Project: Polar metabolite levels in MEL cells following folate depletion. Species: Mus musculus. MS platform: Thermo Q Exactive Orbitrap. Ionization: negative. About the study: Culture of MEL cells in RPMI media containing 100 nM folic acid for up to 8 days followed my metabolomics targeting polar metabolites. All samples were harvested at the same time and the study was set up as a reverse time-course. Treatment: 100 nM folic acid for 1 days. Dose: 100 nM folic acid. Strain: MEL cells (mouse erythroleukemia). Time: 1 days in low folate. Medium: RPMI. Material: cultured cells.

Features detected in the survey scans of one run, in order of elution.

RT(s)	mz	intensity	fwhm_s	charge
346	214.084	2.1e5	14	-
346	101.989	3.0e4	14	-
347	261.007	9.0e4	45	-
347	125.901	4.9e4	33	-
347	298.990	3.7e4	10	-
349	129.039	1.3e5	13	-
349	185.155	3.9e4	27	-
349	146.025	3.8e4	16	-
349	321.211	3.1e4	13	-
350	158.127	4.2e4	19	-
350	198.022	4.0e4	19	-
350	128.980	2.9e4	14	-
351	89.002	1.8e5	47	-
351	126.020	7.8e4	65	-
351	191.029	4.8e4	11	-
351	113.025	4.2e4	11	-
351	236.079	4.2e4	11	-
351	220.179	4.2e4	11	-
353	239.202	5.0e4	19	-
353	129.030	3.9e4	22	-
353	187.061	3.1e4	11	-
353	225.187	3.0e4	21	-
353	120.973	2.9e4	7	-
353	196.011	2.8e4	11	-
354	89.047	1.7e5	9	-
354	88.997	1.7e5	47	-
354	130.082	1.1e5	7	-
354	151.052	3.9e4	11	-
356	91.029	5.0e5	79	-
356	191.011	8.3e4	23	-
356	110.036	5.7e4	20	-
356	304.104	4.9e4	10	-
356	295.996	4.5e4	50	-
356	143.035	4.4e4	7	-
356	209.990	4.0e4	147	-
357	210.983	1.5e5	88	-
357	187.035	1.0e5	24	-
359	98.025	1.0e5	30	-
359	258.080	5.2e4	14	-
359	130.127	4.3e4	14	-
360	130.083	1.4e5	14	-
361	232.925	1.5e5	7	-
361	148.034	1.2e5	17	-
361	212.018	4.3e4	22	-
361	187.127	3.4e4	9	-
363	352.090	1.2e5	27	-
363	334.079	7.8e4	22	-
363	74.994	5.9e4	40	-
363	130.095	5.1e4	9	-
363	233.078	4.7e4	14	-
363	247.064	4.5e4	14	-
363	156.006	4.2e4	9	-
363	89.042	3.6e4	23	-
364	130.093	1.5e5	16	-
364	138.988	3.4e4	10	-
364	234.984	3.1e4	10	-
366	267.074	7.3e4	21	-
367	396.350	5.5e4	21	-
369	217.036	1.8e5	60	-
369	84.009	1.7e5	56	-
369	142.015	8.4e4	149	-
369	182.989	5.7e4	27	-
369	137.004	5.4e4	11	-
370	191.029	8.0e4	11	-
370	212.018	6.9e4	38	-
370	154.999	6.4e4	58	-
371	89.053	1.7e5	11	-
371	76.970	1.6e5	20	-
371	392.048	1.4e5	20	-
371	114.025	1.4e5	49	-
371	121.032	6.1e4	30	-
373	213.002	1.6e5	46	-
373	156.031	1.3e5	36	-
373	134.047	9.3e4	36	-
373	154.051	5.0e4	13	-
373	113.996	4.2e4	13	-
374	187.049	4.7e5	33	-
374	129.024	1.6e5	19	-
374	384.099	7.2e4	29	-
374	517.212	6.8e4	36	-
376	89.022	4.6e5	40	-
376	115.021	3.7e5	33	-
376	89.002	1.9e5	29	-
376	133.015	9.7e4	22	-
376	389.053	7.1e4	27	-
377	135.030	4.6e5	32	-
377	89.052	1.7e5	26	-
377	256.992	1.6e5	23	-
377	217.017	1.1e5	82	-
377	308.987	1.0e5	32	-
377	298.038	9.7e4	19	-
377	124.988	8.1e4	32	-
377	187.126	5.5e4	32	-
379	307.049	5.0e5	27	-
379	88.988	2.1e5	26	-
379	387.020	1.8e5	23	-
379	275.059	1.5e5	17	-
379	178.044	1.2e5	35	-
379	127.999	1.2e5	10	-
379	146.018	9.8e4	32	-
379	354.961	9.7e4	14	-
379	152.036	8.8e4	26	-
379	377.055	8.6e4	16	-
379	137.004	6.4e4	22	-
379	233.047	6.2e4	36	-
379	251.042	5.6e4	13	-
379	325.019	5.3e4	24	-
379	400.034	5.1e4	12	-
380	83.014	5.3e5	37	-
380	390.037	4.4e5	23	-
380	281.052	4.3e5	27	-
380	401.059	3.9e5	32	1
380	199.013	2.5e5	45	-
380	281.016	1.5e5	24	-
380	261.043	1.2e5	39	-
380	191.029	9.7e4	35	-
380	166.997	9.3e4	29	-
380	162.041	8.5e4	37	-
380	503.197	8.1e4	27	-
380	150.040	7.3e4	23	-
380	408.048	7.2e4	23	-
380	208.047	7.2e4	35	-
380	112.004	6.7e4	69	-
380	405.030	6.5e4	16	-
380	155.023	6.1e4	30	-
380	353.201	5.4e4	13	-
380	289.055	5.2e4	23	-
380	247.063	5.2e4	14	-
382	214.120	3.8e5	17	-
382	390.050	2.1e5	26	-
382	409.044	2.1e5	22	-
382	481.066	1.5e5	22	-
382	373.023	1.3e5	30	-
382	306.052	1.3e5	35	-
382	141.020	8.5e4	29	-
382	228.010	8.5e4	33	-
382	124.041	7.2e4	49	-
382	156.999	6.9e4	71	-
382	212.990	6.5e4	14	-
382	399.042	5.9e4	32	-
382	343.029	5.4e4	16	-
383	165.041	5.4e5	40	-
383	118.015	1.9e5	29	-
383	129.015	1.5e5	45	-
383	181.012	1.4e5	46	-
383	250.057	1.4e5	39	-
383	290.946	1.1e5	32	-
383	191.011	1.1e5	10	-
383	232.047	9.4e4	56	-
383	198.022	7.5e4	13	-
383	386.035	6.4e4	20	-
383	269.213	6.2e4	10	-
383	129.068	5.8e4	36	-
383	144.007	5.4e4	13	-
383	136.992	3.7e4	24	-
384	191.039	3.4e5	42	-
384	189.046	3.4e5	49	-
384	321.047	2.8e5	33	-
384	369.009	2.5e5	27	1
384	382.064	1.8e5	35	-
384	116.983	1.2e5	24	-
384	89.034	1.1e5	13	-
384	379.017	1.1e5	19	-
384	393.038	8.1e4	14	-
384	149.048	7.6e4	17	-
384	316.049	6.5e4	24	-
384	251.018	6.0e4	24	-
384	156.005	5.4e4	43	-
384	114.993	4.8e4	14	-
384	384.983	4.6e4	13	-
386	288.054	3.5e5	42	-
386	112.012	2.9e5	39	-
386	193.024	2.7e5	45	-
386	226.013	1.7e5	65	-
386	133.032	1.2e5	55	-
386	313.005	7.7e4	27	-
386	287.022	6.6e4	34	-
386	293.035	6.3e4	36	-
386	396.350	6.1e4	22	-
386	363.039	5.4e4	22	-
386	128.971	5.4e4	49	-
386	238.128	4.1e4	10	-
386	176.029	3.6e4	12	-
387	131.024	2.7e5	32	-
387	355.053	2.0e5	23	-
387	129.025	1.7e5	32	-
387	216.015	1.2e5	26	-
387	127.004	1.2e5	27	-
387	384.031	9.7e4	30	-
387	103.004	8.5e4	49	-
387	392.049	8.4e4	23	-
387	264.045	8.0e4	29	-
387	156.054	7.4e4	24	-
387	153.055	7.0e4	23	-
387	211.023	6.0e4	36	-
387	282.056	5.3e4	19	-
389	163.025	4.9e5	59	-
389	91.029	4.3e5	6	-
389	115.021	4.1e5	22	-
389	367.016	2.3e5	32	-
389	280.068	1.9e5	29	-
389	152.981	1.3e5	39	-
389	151.002	1.1e5	29	-
389	306.065	1.0e5	32	-
389	463.055	9.3e4	30	-
389	211.009	9.1e4	65	-
389	271.027	8.5e4	32	-
389	192.040	6.8e4	29	-
389	216.020	4.8e4	10	-
389	118.005	3.6e4	46	-
390	192.999	2.2e5	52	-
390	187.033	1.7e5	45	-
390	287.057	9.6e4	26	-
390	270.976	8.8e4	35	-
390	287.006	5.3e4	35	-
390	255.001	4.5e4	7	-
390	272.944	4.2e4	35	-
392	187.049	4.9e5	27	1
392	89.047	1.8e5	42	-
392	88.998	1.5e5	14	-
392	122.025	6.1e4	25	-
392	91.745	3.7e4	13	-
393	255.013	2.4e5	74	-
393	88.997	1.8e5	26	-
393	130.051	9.2e4	29	-
393	390.982	7.5e4	39	-
393	288.987	6.6e4	75	-
393	127.052	5.0e4	25	-
393	485.206	4.7e4	17	-
393	251.042	4.4e4	9	-
393	210.034	4.3e4	13	-
393	127.040	4.2e4	37	-
395	385.026	3.1e5	32	-
395	89.053	1.4e5	13	-
395	73.030	1.3e5	33	-
395	229.997	1.2e5	16	-
395	127.004	1.0e5	16	-
395	134.048	6.3e4	17	-
395	451.012	4.9e4	48	-
395	176.029	3.0e4	19	-
396	129.015	1.2e5	22	-
396	381.080	7.6e4	35	-
396	125.900	6.9e4	58	-
396	130.999	6.7e4	25	-
396	100.041	6.0e4	35	-
396	105.936	5.9e4	14	-
396	233.019	5.6e4	37	-
396	280.104	5.5e4	16	-
396	147.067	4.2e4	37	-
396	144.007	3.6e4	26	-
397	171.028	6.9e4	19	-
397	272.039	6.7e4	60	-
397	173.027	5.3e4	15	-
397	156.067	4.6e4	12	-
397	354.962	3.9e4	31	-
397	118.023	3.1e4	9	-
399	194.906	6.0e4	16	-
399	352.214	4.9e4	41	-
399	213.186	4.0e4	20	-
399	192.002	3.9e4	12	-
400	220.083	8.8e4	16	-
400	185.083	4.2e4	19	-
400	113.000	4.1e4	19	-
400	198.022	3.7e4	15	-
400	72.970	3.5e4	13	-
400	337.043	3.0e4	19	-
400	185.112	3.0e4	12	-
400	145.003	2.7e4	10	-
402	222.099	2.6e5	16	-
402	89.047	9.6e4	19	-
402	131.072	6.0e4	12	-
402	198.955	5.8e4	40	-
402	182.989	5.4e4	53	-
402	282.253	3.9e4	31	-
402	340.204	3.8e4	28	-
402	408.060	3.7e4	7	-
402	386.036	3.4e4	16	-
402	154.948	2.9e4	25	-
402	127.015	2.4e4	19	-
403	250.040	5.9e4	49	-
403	233.155	5.0e4	43	-
403	267.234	4.0e4	17	-
403	74.994	3.8e4	30	-
405	156.002	7.9e4	91	-
405	248.974	5.0e4	119	-
405	211.098	4.7e4	17	-
405	158.083	3.9e4	25	-
405	187.098	2.8e4	20	-
406	103.040	3.7e4	18	-
406	242.221	3.2e4	20	-
408	89.028	1.8e5	16	-
408	251.017	4.6e4	13	-
408	269.213	4.0e4	24	-
408	221.082	3.9e4	18	-
408	297.244	3.1e4	23	-
408	191.108	2.7e4	17	-
408	239.130	2.3e4	21	-
408	104.036	2.2e4	16	-
409	129.039	1.5e5	33	-
409	191.011	5.2e4	7	-
409	325.167	4.2e4	20	-
409	275.998	3.6e4	19	-
409	242.177	3.2e4	15	-
409	140.036	3.2e4	38	-
409	469.011	2.7e4	12	-
409	129.068	2.6e4	19	-
409	363.022	2.4e4	7	-
409	245.008	2.3e4	13	-
411	254.005	5.6e4	20	-
411	129.016	5.0e4	18	-
411	169.087	3.5e4	22	-
411	277.182	2.8e4	16	-
411	185.155	2.8e4	15	-
411	148.953	2.7e4	18	-
411	170.997	2.7e4	15	-
412	89.028	1.2e5	26	-
412	89.003	3.6e4	12	-
412	251.042	3.6e4	18	-
412	459.328	3.4e4	30	-
412	281.151	3.4e4	20	-
412	123.057	3.3e4	16	-
412	228.206	3.1e4	14	-
412	98.967	2.7e4	15	-
413	150.043	2.0e5	16	-
413	243.063	8.2e4	17	-
413	408.061	3.2e4	13	-
413	279.233	2.9e4	16	-
413	174.099	2.3e4	10	-
415	125.900	6.9e4	28	-
415	236.993	3.3e4	19	-
415	150.002	3.1e4	7	-
415	210.034	2.8e4	13	-
415	271.106	2.3e4	12	-
416	179.015	4.3e4	35	-
416	72.970	3.2e4	19	-
416	204.971	3.2e4	16	-
418	164.057	2.7e4	20	-
419	99.007	3.4e5	35	-
419	272.027	8.8e4	52	-
419	146.025	3.4e4	14	-
419	150.018	3.2e4	12	-
419	199.023	2.6e4	16	-
419	158.127	2.3e4	11	-
421	203.024	9.7e4	21	-
421	143.992	3.4e4	9	-
421	337.016	2.4e4	10	-
421	168.013	2.3e4	13	-
423	233.078	9.9e4	25	-
423	234.984	6.8e4	15	-
423	417.573	5.2e4	9	-
423	161.013	4.8e4	21	-
423	244.966	4.1e4	19	-
423	86.025	2.5e4	22	-
425	132.982	4.0e5	42	-
425	143.047	6.2e4	11	-
425	255.001	5.0e4	18	-
425	296.074	4.3e4	12	-
425	105.936	3.5e4	22	-
425	236.106	3.0e4	18	-
428	217.004	5.0e5	21	-
428	174.993	4.4e5	27	-
428	217.083	4.2e5	13	-
428	156.991	1.1e5	27	-
428	125.900	6.5e4	11	-
428	242.967	6.0e4	17	-
430	100.004	4.3e5	115	-
430	292.032	3.7e5	55	-
430	159.015	3.0e5	37	-
430	72.993	2.8e5	221	-
430	117.005	1.6e5	59	-
430	240.970	1.0e5	26	-
430	147.947	6.3e4	32	-
430	114.981	6.3e4	68	-
430	234.976	4.8e4	23	-
430	221.025	3.3e4	25	-
430	258.922	2.5e4	28	-
432	150.018	3.7e5	12	-
432	319.079	2.1e5	9	-
432	134.049	1.8e5	7	-
432	213.013	1.5e5	9	-
432	129.033	9.3e4	9	-
432	210.039	8.2e4	12	-
432	120.039	5.9e4	38	-
432	271.042	5.4e4	27	-
435	87.009	5.1e5	14	-
435	253.032	5.0e5	41	1
435	111.020	3.7e5	9	-
435	347.038	3.7e5	9	-
435	123.902	2.9e5	30	-
435	187.073	2.7e5	12	-
435	116.036	2.7e5	12	-
435	171.067	2.6e5	9	-
435	187.025	1.7e5	11	-
435	189.041	1.6e5	12	-
435	207.052	1.5e5	72	-
435	247.047	1.4e5	9	-
435	344.041	1.3e5	9	-
435	259.130	1.2e5	9	-
435	175.062	1.1e5	9	-
435	173.046	1.1e5	12	-
